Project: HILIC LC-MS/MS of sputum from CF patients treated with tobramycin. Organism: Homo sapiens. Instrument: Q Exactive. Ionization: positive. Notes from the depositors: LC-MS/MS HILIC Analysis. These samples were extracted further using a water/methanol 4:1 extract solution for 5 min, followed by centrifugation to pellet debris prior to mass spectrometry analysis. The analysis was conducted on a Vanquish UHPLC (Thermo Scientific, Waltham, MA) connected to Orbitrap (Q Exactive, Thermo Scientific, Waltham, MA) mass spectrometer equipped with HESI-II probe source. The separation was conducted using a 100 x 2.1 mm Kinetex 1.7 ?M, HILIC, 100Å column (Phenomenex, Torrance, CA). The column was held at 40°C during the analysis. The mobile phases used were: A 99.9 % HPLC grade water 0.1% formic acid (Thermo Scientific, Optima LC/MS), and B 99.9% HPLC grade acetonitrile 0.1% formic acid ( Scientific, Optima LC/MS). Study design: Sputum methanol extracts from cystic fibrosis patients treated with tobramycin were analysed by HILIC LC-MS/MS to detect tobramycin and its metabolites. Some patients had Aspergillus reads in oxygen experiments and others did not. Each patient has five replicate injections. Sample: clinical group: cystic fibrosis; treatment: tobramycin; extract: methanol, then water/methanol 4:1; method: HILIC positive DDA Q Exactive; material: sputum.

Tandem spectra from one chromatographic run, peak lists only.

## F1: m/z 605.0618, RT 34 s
Ion m/z | 88.064 | 177.043 | 179.040 | 181.038 | 283.050 | 285.046 | 287.044 | 289.040 | 336.054 | 338.050 | 340.047 | 342.044 | 391.055 | 393.051
INTENSITY | 12 | 94 | 80 | 15 | 52 | 100 | 36 | 9 | 32 | 60 | 41 | 9 | 10 | 8

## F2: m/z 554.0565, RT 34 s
Ion m/z | 88.063 | 127.050 | 177.043 | 179.040 | 181.037 | 243.098 | 283.048 | 285.046 | 287.044 | 289.041 | 338.049 | 340.048 | 342.044 | 373.855
INTENSITY | 7 | 34 | 56 | 100 | 28 | 7 | 7 | 30 | 52 | 14 | 26 | 25 | 14 | 4

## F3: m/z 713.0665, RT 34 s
Ion m/z | 88.063 | 177.043 | 179.040 | 181.037 | 230.046 | 232.044 | 283.049 | 285.046 | 287.043 | 289.040 | 336.053 | 338.049 | 340.047 | 342.044
INTENSITY | 8 | 89 | 95 | 24 | 5 | 8 | 43 | 100 | 55 | 8 | 15 | 57 | 47 | 10

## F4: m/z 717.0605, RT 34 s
Ion m/z | 88.063 | 177.043 | 179.040 | 181.037 | 183.034 | 234.041 | 283.049 | 285.046 | 287.043 | 289.040 | 338.050 | 340.047 | 342.044 | 344.041
INTENSITY | 7 | 41 | 100 | 57 | 9 | 8 | 10 | 58 | 98 | 46 | 21 | 57 | 38 | 8

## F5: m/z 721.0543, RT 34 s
Ion m/z | 88.064 | 90.061 | 177.044 | 179.041 | 181.037 | 183.034 | 285.047 | 287.043 | 289.040 | 291.038 | 340.046 | 342.043 | 344.041 | 346.037
INTENSITY | 6 | 15 | 16 | 75 | 100 | 27 | 18 | 82 | 98 | 43 | 21 | 52 | 47 | 11

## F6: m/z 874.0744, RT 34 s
Ion m/z | 177.043 | 179.040 | 181.038 | 283.049 | 285.046 | 287.043 | 338.050 | 339.049 | 340.047 | 391.051 | 392.054 | 393.050 | 394.050 | 395.047
INTENSITY | 55 | 57 | 27 | 35 | 89 | 55 | 100 | 55 | 96 | 23 | 26 | 67 | 30 | 23

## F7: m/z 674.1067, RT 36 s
Ion m/z | 96.033 | 102.091 | 127.050 | 177.043 | 179.041 | 243.097 | 285.046 | 336.052 | 338.050 | 340.049 | 384.437
INTENSITY | 4 | 5 | 78 | 7 | 6 | 100 | 20 | 8 | 7 | 12 | 6

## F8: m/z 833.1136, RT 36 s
Ion m/z | 91.058 | 127.050 | 148.992 | 177.043 | 243.098 | 260.123 | 287.043 | 299.062 | 338.049 | 340.049 | 355.069 | 357.065 | 711.065 | 713.058
INTENSITY | 3 | 45 | 3 | 4 | 100 | 12 | 3 | 6 | 7 | 7 | 6 | 3 | 5 | 6

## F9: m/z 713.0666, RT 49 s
Ion m/z | 88.063 | 90.061 | 177.043 | 179.040 | 181.037 | 232.043 | 283.049 | 285.046 | 287.043 | 289.040 | 336.053 | 338.050 | 340.047 | 342.045
INTENSITY | 13 | 4 | 75 | 91 | 18 | 10 | 43 | 100 | 55 | 7 | 15 | 48 | 43 | 7

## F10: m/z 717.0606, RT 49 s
Ion m/z | 88.064 | 127.050 | 177.044 | 179.041 | 181.037 | 183.035 | 283.050 | 285.047 | 287.043 | 289.041 | 338.050 | 340.047 | 342.044 | 344.042
INTENSITY | 11 | 11 | 39 | 94 | 58 | 9 | 10 | 60 | 100 | 52 | 22 | 56 | 44 | 11

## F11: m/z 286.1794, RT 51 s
Ion m/z | 113.035 | 113.059 | 151.117 | 159.068 | 162.055 | 184.077 | 185.082 | 187.961 | 195.077 | 198.092 | 286.180
INTENSITY | 15 | 2 | 2 | 4 | 4 | 2 | 2 | 2 | 3 | 8 | 100

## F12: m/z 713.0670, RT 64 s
Ion m/z | 88.064 | 177.043 | 179.040 | 181.038 | 230.048 | 232.043 | 283.049 | 285.046 | 287.043 | 289.041 | 336.052 | 338.050 | 340.047 | 342.045
INTENSITY | 9 | 85 | 90 | 18 | 5 | 9 | 41 | 100 | 54 | 6 | 15 | 53 | 39 | 7

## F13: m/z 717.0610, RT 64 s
Ion m/z | 88.064 | 90.061 | 177.043 | 179.040 | 181.038 | 183.035 | 283.049 | 285.047 | 287.044 | 289.040 | 338.050 | 340.047 | 342.044 | 344.040
INTENSITY | 11 | 7 | 48 | 100 | 62 | 12 | 19 | 66 | 99 | 45 | 18 | 58 | 41 | 13

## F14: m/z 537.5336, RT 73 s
Ion m/z | 114.911 | 186.059 | 209.234 | 222.951 | 264.269 | 281.295 | 282.278 | 283.281 | 299.304 | 396.025 | 435.145 | 514.386 | 537.529
INTENSITY | 3 | 3 | 4 | 4 | 5 | 22 | 100 | 19 | 14 | 3 | 4 | 3 | 6

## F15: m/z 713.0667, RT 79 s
Ion m/z | 88.063 | 177.043 | 179.040 | 181.037 | 230.046 | 232.044 | 283.049 | 285.046 | 287.043 | 289.040 | 336.053 | 338.050 | 340.047 | 342.045
INTENSITY | 8 | 78 | 85 | 19 | 5 | 9 | 40 | 100 | 54 | 8 | 15 | 50 | 41 | 8

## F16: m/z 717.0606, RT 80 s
Ion m/z | 88.063 | 90.061 | 177.044 | 179.040 | 181.038 | 234.042 | 283.049 | 285.046 | 287.043 | 289.040 | 338.050 | 340.047 | 342.045 | 344.042
INTENSITY | 13 | 11 | 38 | 100 | 55 | 7 | 8 | 60 | 96 | 43 | 22 | 58 | 40 | 7

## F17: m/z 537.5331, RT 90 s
Ion m/z | 230.969 | 240.762 | 246.795 | 272.832 | 281.293 | 282.278 | 283.282 | 299.306 | 439.868 | 523.923 | 537.531
INTENSITY | 4 | 3 | 4 | 4 | 32 | 100 | 18 | 15 | 4 | 4 | 5

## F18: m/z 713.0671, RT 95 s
Ion m/z | 88.064 | 177.043 | 179.040 | 181.037 | 230.047 | 232.044 | 283.049 | 285.046 | 287.044 | 289.040 | 336.053 | 338.050 | 340.047 | 342.045
INTENSITY | 13 | 91 | 96 | 21 | 5 | 9 | 39 | 100 | 59 | 8 | 16 | 52 | 41 | 8

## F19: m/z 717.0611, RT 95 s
Ion m/z | 88.064 | 90.061 | 177.043 | 179.041 | 181.037 | 183.035 | 283.048 | 285.047 | 287.043 | 289.040 | 338.050 | 340.047 | 342.044 | 344.041
INTENSITY | 13 | 10 | 40 | 100 | 56 | 8 | 9 | 56 | 88 | 48 | 19 | 53 | 41 | 7

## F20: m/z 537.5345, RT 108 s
Ion m/z | 137.046 | 223.839 | 268.150 | 281.294 | 282.278 | 283.281 | 299.303 | 402.947 | 459.722 | 476.051
INTENSITY | 10 | 6 | 5 | 30 | 100 | 24 | 22 | 6 | 6 | 6

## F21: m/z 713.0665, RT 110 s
Ion m/z | 88.063 | 177.043 | 179.040 | 181.037 | 230.047 | 232.044 | 283.049 | 285.046 | 287.043 | 289.040 | 336.053 | 338.050 | 340.047 | 342.044
INTENSITY | 13 | 84 | 90 | 20 | 5 | 8 | 43 | 100 | 57 | 8 | 13 | 47 | 46 | 8

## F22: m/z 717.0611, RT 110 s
Ion m/z | 88.064 | 90.061 | 177.044 | 179.040 | 181.037 | 283.050 | 285.046 | 287.043 | 289.040 | 291.038 | 338.050 | 340.047 | 342.045 | 344.041
INTENSITY | 10 | 8 | 35 | 100 | 58 | 10 | 58 | 91 | 41 | 7 | 17 | 47 | 38 | 10

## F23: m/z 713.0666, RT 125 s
Ion m/z | 88.064 | 177.043 | 179.040 | 181.037 | 230.047 | 232.043 | 283.049 | 285.046 | 287.043 | 289.041 | 336.053 | 338.050 | 340.047 | 342.045
INTENSITY | 11 | 80 | 94 | 20 | 4 | 8 | 39 | 100 | 56 | 6 | 13 | 51 | 43 | 8

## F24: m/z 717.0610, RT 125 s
Ion m/z | 88.064 | 90.060 | 177.043 | 179.040 | 181.037 | 234.040 | 283.049 | 285.046 | 287.044 | 289.041 | 338.049 | 340.047 | 342.044 | 344.042
INTENSITY | 9 | 7 | 44 | 100 | 54 | 8 | 10 | 59 | 99 | 49 | 20 | 49 | 40 | 10

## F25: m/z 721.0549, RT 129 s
Ion m/z | 90.061 | 177.043 | 179.040 | 181.037 | 183.035 | 285.048 | 287.043 | 289.040 | 291.037 | 340.047 | 342.044 | 344.041 | 346.039 | 716.844
INTENSITY | 11 | 9 | 75 | 100 | 35 | 26 | 71 | 88 | 38 | 10 | 73 | 40 | 9 | 7

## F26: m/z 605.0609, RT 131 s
Ion m/z | 88.064 | 137.046 | 177.043 | 179.040 | 181.037 | 283.051 | 285.046 | 287.043 | 336.053 | 338.050 | 340.046 | 393.049 | 521.501 | 545.323
INTENSITY | 10 | 8 | 100 | 84 | 8 | 46 | 89 | 38 | 14 | 45 | 29 | 7 | 6 | 8

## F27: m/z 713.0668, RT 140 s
Ion m/z | 88.063 | 177.043 | 179.040 | 181.037 | 230.046 | 232.043 | 283.049 | 285.046 | 287.043 | 289.040 | 336.053 | 338.050 | 340.047 | 342.045
INTENSITY | 8 | 84 | 98 | 22 | 6 | 7 | 38 | 100 | 55 | 7 | 12 | 48 | 42 | 7

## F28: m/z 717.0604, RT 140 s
Ion m/z | 88.064 | 90.060 | 177.043 | 179.040 | 181.037 | 183.034 | 283.050 | 285.046 | 287.043 | 289.040 | 338.050 | 340.047 | 342.044 | 344.041
INTENSITY | 10 | 9 | 42 | 99 | 59 | 7 | 10 | 59 | 100 | 48 | 18 | 53 | 41 | 9

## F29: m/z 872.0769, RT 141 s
Ion m/z | 177.043 | 179.040 | 231.878 | 283.048 | 285.046 | 287.042 | 336.053 | 337.051 | 338.049 | 339.049 | 340.047 | 391.053 | 392.053 | 393.051
INTENSITY | 61 | 65 | 30 | 42 | 68 | 34 | 46 | 19 | 100 | 29 | 51 | 35 | 26 | 41

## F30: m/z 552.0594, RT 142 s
Ion m/z | 88.064 | 177.043 | 179.040 | 181.038 | 230.047 | 283.049 | 285.047 | 287.044 | 289.037 | 336.052 | 338.049 | 340.048 | 341.809 | 484.758
INTENSITY | 12 | 78 | 100 | 19 | 6 | 41 | 73 | 33 | 6 | 11 | 54 | 33 | 6 | 7

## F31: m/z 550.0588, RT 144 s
Ion m/z | 88.063 | 117.146 | 177.043 | 179.041 | 196.896 | 222.160 | 283.049 | 285.047 | 336.052 | 338.050 | 340.047 | 352.124 | 441.904 | 457.946
INTENSITY | 8 | 5 | 100 | 39 | 6 | 6 | 42 | 45 | 26 | 42 | 8 | 6 | 6 | 6

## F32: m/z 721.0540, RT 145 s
Ion m/z | 90.061 | 177.043 | 179.040 | 181.038 | 183.035 | 234.041 | 285.047 | 287.043 | 289.040 | 291.036 | 340.048 | 342.044 | 344.041 | 346.039
INTENSITY | 9 | 9 | 75 | 83 | 17 | 6 | 21 | 60 | 100 | 34 | 17 | 56 | 37 | 6

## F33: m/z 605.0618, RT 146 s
Ion m/z | 88.064 | 177.043 | 179.041 | 181.038 | 232.044 | 283.049 | 285.046 | 287.043 | 336.054 | 338.050 | 340.047 | 342.043 | 391.056 | 393.054
INTENSITY | 7 | 100 | 83 | 17 | 6 | 51 | 78 | 41 | 19 | 67 | 35 | 6 | 7 | 15

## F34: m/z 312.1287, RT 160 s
Ion m/z | 152.057 | 180.088 | 181.092
INTENSITY | 3 | 100 | 10

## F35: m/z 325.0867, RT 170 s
Ion m/z | 152.057 | 174.039 | 175.042 | 210.062 | 268.103
INTENSITY | 100 | 85 | 6 | 12 | 6

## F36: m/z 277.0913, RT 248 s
Ion m/z | 132.007 | 132.991 | 150.017 | 156.007 | 173.033 | 174.017 | 174.038 | 191.044 | 214.060 | 219.039
INTENSITY | 28 | 17 | 6 | 15 | 100 | 4 | 6 | 50 | 4 | 23

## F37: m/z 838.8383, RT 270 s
Ion m/z | 90.977 | 158.964 | 176.066 | 226.951 | 362.926 | 430.914
INTENSITY | 30 | 45 | 16 | 100 | 22 | 17

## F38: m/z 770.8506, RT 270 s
Ion m/z | 90.977 | 158.964 | 176.066 | 226.951 | 227.954 | 294.938 | 362.926 | 430.913 | 482.218
INTENSITY | 35 | 53 | 24 | 100 | 4 | 4 | 22 | 11 | 3

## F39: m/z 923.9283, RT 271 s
Ion m/z | 158.964 | 176.066 | 177.069 | 226.952 | 244.054 | 312.040 | 313.043 | 448.015 | 516.000
INTENSITY | 4 | 100 | 5 | 11 | 4 | 69 | 8 | 8 | 10

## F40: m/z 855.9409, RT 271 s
Ion m/z | 90.977 | 176.066 | 177.069 | 226.952 | 244.053 | 312.040 | 313.043 | 448.013 | 516.006
INTENSITY | 3 | 100 | 9 | 10 | 3 | 59 | 8 | 7 | 5

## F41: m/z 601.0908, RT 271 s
Ion m/z | 176.066 | 177.069 | 329.142 | 397.130 | 398.132
INTENSITY | 100 | 7 | 16 | 27 | 5

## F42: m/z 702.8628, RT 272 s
Ion m/z | 90.977 | 158.964 | 176.066 | 226.952 | 227.954 | 294.938 | 362.927 | 430.913
INTENSITY | 31 | 48 | 13 | 100 | 4 | 6 | 20 | 7

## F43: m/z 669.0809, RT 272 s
Ion m/z | 176.066 | 177.069 | 329.142 | 397.130 | 398.132
INTENSITY | 100 | 7 | 15 | 33 | 7

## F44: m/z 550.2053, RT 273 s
Ion m/z | 176.066 | 177.070 | 194.022 | 329.141 | 482.218
INTENSITY | 100 | 5 | 5 | 15 | 12

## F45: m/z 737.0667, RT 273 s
Ion m/z | 90.977 | 158.964 | 176.066 | 177.069 | 194.022 | 226.952 | 312.039 | 329.142 | 394.796 | 397.130 | 398.134
INTENSITY | 10 | 4 | 100 | 4 | 5 | 19 | 11 | 19 | 3 | 39 | 6

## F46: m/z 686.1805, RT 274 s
Ion m/z | 106.868 | 176.066 | 177.069 | 192.039 | 194.022 | 194.037 | 329.142 | 346.847 | 347.104 | 397.129 | 482.217 | 483.225 | 530.861 | 615.039
INTENSITY | 3 | 100 | 5 | 4 | 18 | 3 | 7 | 4 | 4 | 13 | 12 | 4 | 4 | 4

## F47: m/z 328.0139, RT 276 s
Ion m/z | 106.951 | 122.924 | 124.923 | 176.066 | 192.040 | 192.910 | 193.044 | 259.992
INTENSITY | 5 | 11 | 61 | 7 | 100 | 4 | 13 | 8

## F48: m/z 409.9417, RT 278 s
Ion m/z | 122.925 | 190.912 | 257.993 | 258.995
INTENSITY | 70 | 12 | 100 | 16

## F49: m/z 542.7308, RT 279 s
Ion m/z | 122.924 | 206.886 | 290.846
INTENSITY | 100 | 62 | 16

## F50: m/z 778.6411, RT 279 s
Ion m/z | 81.066 | 122.924 | 158.816 | 190.911 | 206.886 | 274.873 | 290.846 | 471.765 | 565.433 | 731.451
INTENSITY | 5 | 100 | 7 | 9 | 82 | 14 | 56 | 6 | 7 | 8

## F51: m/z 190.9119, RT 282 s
Ion m/z | 99.915 | 102.055 | 104.053 | 122.924 | 130.075 | 133.032 | 146.097 | 150.058
INTENSITY | 5 | 6 | 67 | 100 | 4 | 65 | 4 | 43

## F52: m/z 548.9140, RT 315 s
Ion m/z | 86.046 | 87.055 | 133.061 | 134.065 | 138.906 | 226.989 | 306.955 | 336.891 | 352.962 | 370.973 | 420.050
INTENSITY | 4 | 32 | 100 | 5 | 3 | 26 | 4 | 6 | 28 | 5 | 5

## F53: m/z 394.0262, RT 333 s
Ion m/z | 175.121 | 226.844 | 235.033 | 253.043 | 254.046 | 278.038 | 278.983 | 296.049 | 297.054 | 298.032 | 334.372 | 334.941
INTENSITY | 6 | 4 | 22 | 36 | 7 | 6 | 4 | 100 | 30 | 4 | 5 | 5

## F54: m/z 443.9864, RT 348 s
Ion m/z | 112.100 | 157.006 | 162.009 | 172.029 | 174.008 | 186.045 | 212.024 | 217.027 | 243.006 | 258.030 | 302.019 | 303.022 | 346.010 | 347.013
INTENSITY | 77 | 6 | 9 | 17 | 6 | 5 | 5 | 8 | 7 | 7 | 100 | 10 | 69 | 8

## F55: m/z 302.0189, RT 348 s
Ion m/z | 99.092 | 112.099 | 113.103 | 116.951 | 132.946 | 150.993 | 157.007 | 158.014 | 186.046 | 212.024 | 217.028 | 230.000 | 261.016 | 302.019
INTENSITY | 7 | 100 | 6 | 4 | 4 | 5 | 4 | 7 | 5 | 7 | 20 | 5 | 4 | 18

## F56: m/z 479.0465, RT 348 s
Ion m/z | 100.850 | 112.099 | 162.008 | 171.993 | 172.029 | 186.045 | 217.027 | 229.998 | 230.133 | 258.031 | 302.019 | 303.022 | 346.010 | 347.015
INTENSITY | 4 | 55 | 6 | 5 | 16 | 5 | 6 | 9 | 4 | 6 | 100 | 6 | 82 | 14

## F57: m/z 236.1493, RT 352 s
Ion m/z | 122.096 | 180.916 | 186.202 | 191.082 | 195.040 | 213.941 | 236.150
INTENSITY | 4 | 4 | 4 | 24 | 8 | 5 | 100

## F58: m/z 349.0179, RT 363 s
Ion m/z | 112.100 | 159.006 | 187.002 | 190.051 | 199.049 | 207.975 | 215.032 | 219.027 | 231.999 | 233.043 | 259.022 | 261.037 | 305.027 | 349.018
INTENSITY | 12 | 13 | 12 | 13 | 18 | 20 | 13 | 12 | 12 | 79 | 15 | 36 | 55 | 100

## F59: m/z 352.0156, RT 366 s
Ion m/z | 126.021 | 178.047 | 209.004 | 209.970 | 211.969 | 223.019 | 235.991 | 236.040 | 237.036 | 264.036 | 265.031 | 308.025 | 309.021 | 352.015
INTENSITY | 8 | 8 | 9 | 9 | 10 | 11 | 12 | 55 | 96 | 35 | 37 | 55 | 100 | 85

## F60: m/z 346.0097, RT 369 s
Ion m/z | 90.948 | 99.092 | 112.099 | 116.951 | 130.967 | 162.008 | 172.029 | 186.045 | 217.027 | 229.998 | 258.029 | 302.019 | 303.023 | 346.009
INTENSITY | 8 | 9 | 100 | 12 | 10 | 11 | 19 | 9 | 26 | 10 | 7 | 70 | 13 | 13

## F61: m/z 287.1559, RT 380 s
Ion m/z | 138.053 | 155.079 | 167.117 | 173.077 | 234.109 | 251.136 | 252.118 | 253.103 | 269.146 | 270.127 | 271.114 | 271.137 | 272.116 | 287.156
INTENSITY | 8 | 20 | 6 | 11 | 7 | 8 | 8 | 8 | 77 | 100 | 37 | 9 | 12 | 70

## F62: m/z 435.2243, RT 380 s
Ion m/z | 116.071 | 189.054 | 207.066 | 269.081 | 284.694 | 285.123 | 286.105 | 287.091 | 303.133 | 303.167 | 304.115 | 304.140 | 321.144
INTENSITY | 4 | 4 | 11 | 4 | 3 | 38 | 32 | 13 | 100 | 6 | 5 | 5 | 5

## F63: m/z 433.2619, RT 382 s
Ion m/z | 170.871 | 269.146 | 270.130 | 283.160 | 284.146 | 285.148 | 287.156 | 288.156 | 301.172 | 302.174
INTENSITY | 6 | 25 | 11 | 40 | 27 | 7 | 81 | 25 | 100 | 24

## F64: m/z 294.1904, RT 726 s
Ion m/z | 110.825 | 134.426 | 168.718 | 182.183 | 189.273 | 207.099 | 219.274 | 239.341
INTENSITY | 25 | 32 | 26 | 27 | 27 | 100 | 36 | 28

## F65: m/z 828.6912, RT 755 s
Ion m/z | 184.073 | 227.034 | 252.268 | 264.268 | 265.273 | 282.280 | 292.300 | 384.378 | 630.617 | 631.618 | 648.630
INTENSITY | 71 | 3 | 22 | 100 | 17 | 3 | 3 | 3 | 16 | 5 | 4

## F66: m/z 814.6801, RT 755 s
Ion m/z | 86.097 | 89.059 | 125.000 | 184.073 | 185.077 | 252.268 | 264.268 | 265.272 | 282.279 | 604.600 | 616.601 | 617.603 | 634.613 | 768.606
INTENSITY | 11 | 4 | 3 | 100 | 3 | 9 | 84 | 12 | 4 | 3 | 13 | 4 | 5 | 4
